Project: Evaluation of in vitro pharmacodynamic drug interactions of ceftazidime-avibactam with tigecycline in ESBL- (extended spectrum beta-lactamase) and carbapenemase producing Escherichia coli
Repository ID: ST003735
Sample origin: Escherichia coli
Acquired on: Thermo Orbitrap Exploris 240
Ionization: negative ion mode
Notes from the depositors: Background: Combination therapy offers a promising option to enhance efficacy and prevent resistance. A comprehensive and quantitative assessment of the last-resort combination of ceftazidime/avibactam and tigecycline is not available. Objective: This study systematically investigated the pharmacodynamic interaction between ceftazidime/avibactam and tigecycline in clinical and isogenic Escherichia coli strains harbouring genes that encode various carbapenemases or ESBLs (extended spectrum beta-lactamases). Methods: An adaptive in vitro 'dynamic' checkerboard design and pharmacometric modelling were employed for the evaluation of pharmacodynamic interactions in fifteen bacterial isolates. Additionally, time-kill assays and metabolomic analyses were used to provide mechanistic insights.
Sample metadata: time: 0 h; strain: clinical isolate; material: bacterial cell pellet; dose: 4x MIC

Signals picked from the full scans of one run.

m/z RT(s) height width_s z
103.0402 449 8.8e4 8 -
276.9780 449 8.7e5 18 -
252.9418 449 5.2e5 16 -
197.9581 449 3.6e5 14 -
215.0330 449 3.5e5 13 -
300.9681 449 3.1e5 19 -
275.9818 449 2.3e5 15 -
222.9908 449 1.6e5 13 -
199.9541 449 1.5e5 13 -
259.9208 449 1.4e5 14 -
175.0014 449 1.1e5 9 -
299.9718 449 1.0e5 13 -
198.9545 450 1.5e6 14 -
293.1760 450 1.1e6 15 1
329.9229 450 3.2e5 16 -
254.9387 450 2.5e5 12 -
277.9779 450 1.9e5 11 -
251.9453 450 1.9e5 14 -
262.0166 450 1.4e5 7 -
328.1688 450 1.3e5 12 -
166.0545 450 1.1e5 11 -
221.1548 450 9.2e4 11 -
314.9579 450 7.8e5 8 -
280.0096 450 3.9e5 11 1
220.9711 450 3.0e5 23 -
224.0606 450 2.9e5 8 -
197.0569 450 2.5e5 4 -
244.0455 450 2.5e5 8 -
323.9486 450 1.8e5 6 -
319.0079 450 1.7e5 13 -
96.9222 450 1.6e5 19 -
368.0383 450 1.1e5 5 -
222.0636 451 9.0e5 7 -
316.9549 451 5.3e5 7 -
313.9601 451 4.6e5 8 -
173.0044 451 2.9e5 11 -
203.1039 451 2.6e5 6 -
241.0307 451 2.4e5 11 -
319.9542 451 2.1e5 6 -
166.9840 451 1.5e5 18 -
431.1273 451 1.2e5 6 -
308.9378 451 1.2e5 8 -
200.9513 451 1.0e5 9 -
284.0039 451 1.0e5 9 -
243.0277 451 9.6e4 8 -
328.9592 451 9.3e4 13 -
180.0668 452 1.7e6 7 1
260.0194 452 3.2e5 6 -
321.9509 452 2.8e5 6 -
234.9312 452 2.1e5 14 -
169.0604 452 1.6e5 8 -
300.0410 452 1.4e5 6 -
70.9462 452 1.3e5 12 -
268.9015 452 1.2e5 12 -
246.0425 452 1.1e5 7 -
331.1498 452 1.1e5 14 -
216.0434 452 9.8e4 8 -
133.0523 452 9.0e5 4 -
185.0836 452 5.0e5 7 -
185.0569 452 3.5e5 6 -
251.1040 452 1.4e5 4 -
231.0719 452 1.3e5 8 -
154.0607 452 1.3e5 6 -
318.9519 452 9.0e4 8 -
60.0173 453 1.5e6 3 -
315.9566 453 3.8e5 8 -
196.9945 453 1.9e5 15 -
317.9528 453 1.6e5 8 -
217.0300 453 1.2e5 13 -
250.9453 453 1.2e5 16 -
164.0123 453 1.0e5 4 -
173.9576 453 8.9e4 15 -
282.0068 454 3.4e5 11 -
145.0508 454 1.5e5 9 -
131.0351 454 1.4e5 8 -
222.9682 454 1.4e5 15 -
277.1195 454 1.2e5 5 -
94.9252 454 1.0e6 12 -
117.0195 454 8.3e5 6 1
199.0458 454 2.4e5 12 -
253.9418 454 1.1e5 15 -
92.9281 455 1.4e6 9 -
331.9191 455 2.6e5 16 -
336.8987 455 2.0e5 18 -
96.9698 455 1.1e5 21 -
233.9244 455 9.0e4 15 -
89.0245 456 1.0e6 14 -
72.9432 456 1.1e5 12 -
157.9084 457 1.1e6 3 -
297.2437 457 1.8e5 63 -
152.9368 457 1.7e5 41 1
211.9314 457 1.0e5 8 -
210.9318 457 1.2e6 21 -
117.0195 457 7.7e5 4 -
286.9121 457 5.7e5 20 -
224.0405 457 4.2e5 4 -
223.0440 457 1.1e5 3 -
182.9302 458 1.3e6 2 -
209.9343 458 2.6e5 21 -
302.0178 458 1.4e5 5 -
192.9587 459 1.1e5 16 -
203.0230 459 9.5e4 4 -
217.0199 459 1.4e5 13 -
164.0719 459 1.4e5 18 -
180.8597 459 9.2e4 11 -
156.0435 460 2.1e6 4 1
134.8948 460 1.6e6 13 -
173.8313 460 1.4e6 5 -
166.8368 460 7.8e5 11 -
136.8919 460 5.1e5 26 -
158.9091 460 3.2e5 9 -
155.0020 460 2.6e5 11 -
249.1264 460 1.9e5 4 -
240.9698 460 1.8e5 10 -
146.0460 460 9.8e4 8 -
257.8193 461 1.9e6 6 -
255.8222 461 1.8e6 6 -
158.8470 461 4.4e5 16 -
269.2124 461 2.6e5 68 1
265.0750 461 2.6e5 11 -
221.8426 461 2.2e5 6 -
242.9666 461 1.0e5 10 -
223.7984 461 9.5e4 7 -
209.9492 461 1.9e6 6 1
61.0182 461 1.6e6 4 -
259.8162 461 6.1e5 7 -
170.0920 461 6.0e5 45 -
136.8634 461 5.7e5 19 -
219.8455 461 3.0e5 7 -
170.8297 461 3.0e5 8 -
156.9911 461 2.8e5 10 -
180.0879 461 2.3e5 6 -
261.8925 461 1.9e5 6 -
189.8615 461 1.8e5 7 -
500.6577 461 1.7e5 14 1
116.9726 461 1.5e5 14 -
263.8895 461 1.5e5 4 -
171.1028 461 1.3e5 14 -
256.8221 461 1.2e5 6 -
258.8189 461 1.1e5 6 -
168.8060 461 8.9e4 8 -
141.0171 462 9.2e5 9 1
217.0032 462 3.7e5 11 1
186.9248 462 1.9e5 6 -
253.8269 462 1.4e5 6 -
61.0182 462 1.9e6 7 -
235.9738 462 1.4e5 11 -
206.9746 462 8.8e4 7 -
201.0257 463 7.4e5 11 1
234.9759 463 1.5e5 11 -
179.9557 463 1.2e5 9 -
501.1592 463 9.0e4 11 -
166.8352 464 1.3e6 12 -
159.9057 464 5.4e5 9 -
174.8395 464 1.5e5 9 -
168.8409 464 1.0e5 13 -
172.8424 464 1.7e5 12 -
168.8421 464 1.0e5 3 -
275.9817 464 9.5e4 5 -
128.8923 466 1.3e6 16 1
276.9780 466 3.6e5 6 1
300.9682 466 1.5e5 7 -
174.8396 466 1.3e5 4 -
168.9143 466 1.0e5 41 -
199.0726 466 1.0e5 4 -
311.9121 466 1.3e5 6 -
336.8987 466 1.1e5 7 1
133.0522 467 2.0e5 4 -
60.0173 467 1.9e6 6 -
112.9857 469 6.5e5 4 -
134.8949 469 5.4e5 3 -
133.0522 471 2.8e5 4 -
142.9731 471 9.5e4 11 -
83.0252 471 8.2e5 13 -
75.0088 471 6.2e5 18 -
187.0978 471 4.2e5 10 1
70.9462 471 1.8e5 10 -
201.1134 471 1.3e5 10 1
73.0296 472 5.7e5 5 -
145.0508 472 4.3e5 9 1
173.0821 472 4.0e5 9 1
131.0352 472 3.9e5 9 1
116.0355 472 3.1e5 11 1
159.0665 472 2.0e5 9 1
162.9826 472 1.4e5 15 -
112.9994 472 1.3e5 12 -
72.9432 472 1.2e5 10 -
105.0195 472 8.8e4 10 -
133.0523 472 2.5e5 3 -
215.1290 472 1.2e5 10 -
99.0089 472 9.7e4 11 -
135.0760 472 9.1e4 22 -
112.9858 473 7.1e5 11 1
68.9958 473 9.7e4 14 -
142.0512 474 1.0e5 15 -
60.0174 474 9.4e5 2 -
198.9545 474 6.4e5 16 -
136.8633 474 3.6e5 3 -
88.0041 475 2.0e5 12 -
197.9582 475 1.7e5 14 -
257.9250 475 1.1e5 15 -
102.0198 475 1.0e5 12 -
254.9388 475 1.0e5 14 -
73.0296 476 4.3e5 12 -
252.9418 476 2.3e5 17 -
164.8398 476 1.9e6 5 -
134.8948 476 1.5e6 9 -
92.9281 476 9.8e5 16 -
330.9193 476 6.6e5 6 1
258.9212 476 3.6e5 14 -
276.9318 476 3.0e5 14 -
234.9312 476 9.4e4 16 -
312.9086 477 4.7e5 7 -
314.9057 477 2.2e5 6 -
329.9230 477 1.5e5 7 -
311.9123 477 1.3e5 6 -
158.9394 477 1.2e5 11 -
276.9781 477 3.0e5 5 1
250.9818 477 2.1e5 6 -
300.9682 477 1.4e5 6 -
252.9788 477 1.0e5 6 -
208.9348 478 1.2e6 6 -
210.9318 478 5.3e5 6 -
286.9122 478 2.7e5 7 -
209.9344 478 1.4e5 5 -
288.9092 478 1.2e5 7 -
171.8316 478 9.2e4 3 -
106.0412 478 9.2e4 34 -
134.8948 479 1.6e6 3 -
166.8352 479 8.7e5 6 -
167.8346 479 7.3e5 6 -
159.9057 479 6.2e5 4 1
166.8368 479 6.0e5 6 -
194.9061 479 3.4e5 4 -
187.0726 479 3.0e5 3 -
135.8950 479 1.8e5 5 -
101.0245 479 1.6e5 54 -
98.0249 479 1.4e5 21 -
185.0570 479 1.2e5 3 -
215.0330 479 1.1e5 7 -
179.9558 479 1.1e5 4 -
61.0182 479 1.7e6 6 -
89.0245 479 1.6e6 24 1
174.8273 479 1.1e6 6 1
136.8634 479 6.5e5 5 -
136.8919 479 5.0e5 6 -
110.8992 479 5.0e5 6 -
167.8369 479 2.9e5 4 -
155.0020 479 2.7e5 6 -
189.8616 479 2.2e5 3 -
186.9249 479 1.9e5 3 -
176.9812 479 1.6e5 11 -
129.0559 479 1.5e5 40 1
171.1029 479 1.5e5 12 -
138.8604 479 1.3e5 8 -
119.9472 479 1.3e5 4 -
500.6578 479 1.2e5 10 -
178.8233 479 1.1e5 6 -
316.7231 479 9.8e4 3 -
300.7492 479 9.3e4 3 -
259.8163 480 1.3e6 3 -
153.8688 480 6.0e5 4 -
169.8340 480 2.9e5 4 -
223.7986 480 2.5e5 3 -
283.2644 480 2.4e5 55 1
221.8007 480 2.1e5 3 3
332.6972 480 2.0e5 3 -
225.7960 480 1.6e5 3 -
125.8992 480 1.2e5 5 -
105.9896 480 1.2e5 4 -
146.9662 480 1.0e5 3 -
112.8962 480 9.4e4 6 -
256.7672 480 9.0e4 2 -
191.8587 480 9.0e4 3 -
108.9021 481 8.8e5 4 -
123.9022 481 3.7e5 6 -
116.9727 481 2.2e5 8 -
125.9005 481 1.6e5 6 -
258.7643 481 1.2e5 3 -
85.9997 481 9.3e4 5 -
102.0562 481 1.8e5 7 -
158.9950 481 1.1e5 3 -
221.0308 482 4.1e5 2 -
127.0014 482 2.7e5 9 -
87.0088 482 2.5e5 61 -
121.0297 482 1.1e5 10 -
402.8336 482 1.3e5 4 -
304.8562 482 1.2e5 5 -
404.8309 482 1.1e5 4 -
500.8100 482 9.5e4 4 -
306.8534 482 9.5e4 4 -
328.9007 484 1.2e6 7 -
118.9309 484 2.1e5 9 -
156.9841 484 1.6e5 6 -
314.8850 484 1.4e5 7 -
396.9800 484 1.3e5 12 -
256.2365 484 1.3e5 53 -
512.8364 484 1.1e5 6 -
524.8545 484 6.4e5 7 1
330.8982 484 4.9e5 8 1
622.8311 484 3.8e5 6 -
818.7853 484 1.1e5 6 -
426.8779 485 1.1e6 7 1
356.9415 485 2.1e5 6 -
412.8624 485 1.9e5 8 -
430.8730 485 1.3e5 6 -
136.9417 485 1.2e5 6 -
510.8389 485 1.2e5 8 -
408.9120 485 1.2e5 9 -
608.8160 485 1.0e5 6 -
646.8757 486 2.2e6 6 1
61.0181 486 2.1e6 12 -
338.9296 486 1.8e6 7 1
534.8834 486 9.9e5 6 1
744.8527 486 8.0e5 6 1
240.9524 486 4.7e5 7 1
454.9180 486 3.0e5 5 -
730.8367 486 2.4e5 6 1
299.0026 486 2.0e5 14 -
630.9019 486 1.9e5 7 1
230.9235 486 1.9e5 8 -
720.8079 486 1.8e5 6 -
650.8717 486 1.6e5 6 -
748.8493 486 1.1e5 4 -
324.9139 486 1.1e5 8 -
520.8678 486 1.0e5 7 -
828.8140 486 1.0e5 6 -
453.8967 486 9.9e4 8 -
610.8131 486 8.8e4 6 -
436.9067 486 1.8e6 6 1
632.8601 486 5.5e5 6 1
624.8286 486 3.2e5 6 1
842.8292 486 2.6e5 4 1
552.8944 486 2.3e5 6 1
159.9654 486 2.0e5 10 -
722.8058 486 1.8e5 6 -
128.9597 486 1.5e5 11 -
528.8499 486 9.3e4 7 -
329.9041 486 8.7e4 6 -
434.9484 487 5.9e5 10 1
60.0177 487 1.3e5 3 -
422.8911 487 1.2e5 9 -
820.7826 487 1.1e5 6 -
551.8739 487 9.1e4 5 -
532.9251 487 3.3e5 9 -
494.9568 487 1.2e5 9 -
156.9990 487 1.2e5 4 -
338.9694 487 1.0e5 11 -
506.8887 487 9.1e4 9 -
336.9713 488 5.5e5 11 -
238.9941 488 2.6e5 14 -
420.9330 488 1.2e5 11 -
436.9463 489 1.4e5 9 -
240.9698 489 2.4e5 48 -
157.0183 490 2.4e5 4 -
156.9960 491 2.3e5 13 -
232.9756 491 9.0e4 49 -
212.1155 491 1.2e5 6 -
179.0383 492 1.4e5 8 -
242.9666 492 1.5e5 45 -
157.0172 492 1.4e5 6 -
352.2135 492 1.3e5 8 1
244.9654 492 9.7e4 44 -
221.0309 493 3.8e5 6 1
234.9760 493 2.8e5 50 1
235.9738 493 2.4e5 49 -
585.3435 493 2.0e5 13 1
179.0383 494 1.3e5 4 -
61.0182 494 2.0e6 9 -
83.0252 494 4.9e5 3 -
203.0233 495 1.3e5 51 -
73.0296 496 2.9e5 4 -
125.8993 497 1.4e5 24 -
236.9714 497 1.0e5 50 -
61.9884 498 1.3e6 4 -
123.9022 498 5.2e5 9 -
179.0383 498 1.0e5 8 -
61.9884 499 1.4e6 2 -
73.0296 499 2.8e5 7 -
217.0032 500 5.4e5 41 -
61.9884 501 1.8e6 3 -
132.9466 501 2.1e5 4 -
83.0252 502 6.3e5 8 1
136.8634 502 2.9e5 8 -
132.8680 504 1.3e6 11 -
123.9022 504 4.9e5 4 -
162.9401 504 4.0e5 19 -
180.9238 504 3.2e5 20 1
155.8744 505 1.1e5 23 -
201.0257 506 9.9e5 50 1
89.0245 506 9.8e5 7 -
75.0088 506 2.0e5 24 -
225.7960 506 2.0e5 19 -
170.8335 506 1.4e5 4 -
65.0146 506 1.2e5 50 -
221.8007 506 3.6e5 19 -
61.0182 507 1.9e6 10 -
182.9217 508 1.4e5 19 -
121.0297 508 1.1e5 39 -
83.0252 509 5.4e5 4 -
